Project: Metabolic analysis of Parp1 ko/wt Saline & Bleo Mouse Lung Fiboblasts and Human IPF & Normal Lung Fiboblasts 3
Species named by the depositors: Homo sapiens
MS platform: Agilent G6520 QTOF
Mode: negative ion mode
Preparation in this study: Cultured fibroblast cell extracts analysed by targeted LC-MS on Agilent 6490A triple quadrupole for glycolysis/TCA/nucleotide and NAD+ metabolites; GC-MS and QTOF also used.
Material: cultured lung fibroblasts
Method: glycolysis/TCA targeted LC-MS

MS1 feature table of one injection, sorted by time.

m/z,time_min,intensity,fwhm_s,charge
219.041,4.01,1.1e3,63,-
363.324,4.01,9.1e2,14,-
172.958,4.01,8.0e2,24,-
269.242,4.01,7.2e2,13,-
242.177,4.01,6.1e2,11,-
572.477,4.01,5.9e2,63,-
764.521,4.03,7.6e2,16,1
281.040,4.03,6.8e2,16,-
251.134,4.05,1.2e3,15,-
369.121,4.05,1.1e3,21,-
305.024,4.05,8.1e2,14,-
366.115,4.05,7.8e2,16,-
796.536,4.05,7.0e2,33,-
842.521,4.05,6.4e2,22,-
467.302,4.06,1.4e3,26,1
465.297,4.06,1.3e3,8,-
134.893,4.06,1.1e3,40,-
555.235,4.06,7.0e2,15,-
337.312,4.08,1.5e3,6,-
383.314,4.08,9.8e2,13,-
723.505,4.08,6.8e2,14,-
217.163,4.08,5.9e2,19,-
335.290,4.08,5.7e2,11,-
385.309,4.10,6.5e2,24,-
226.073,4.10,5.7e2,11,-
275.167,4.11,1.3e3,13,-
176.988,4.11,9.2e2,74,-
335.293,4.11,7.2e2,17,-
174.988,4.11,6.3e2,9,-
323.179,4.11,5.8e2,10,-
115.075,4.13,1.5e3,117,-
116.972,4.13,1.1e3,92,-
321.221,4.13,9.7e2,7,-
107.035,4.13,6.6e2,47,-
361.309,4.13,6.5e2,15,-
368.114,4.13,6.1e2,4,-
968.985,4.13,6.1e2,11,-
1036.065,4.13,5.8e2,10,-
424.784,4.13,5.8e2,14,-
131.036,4.15,1.4e3,8,-
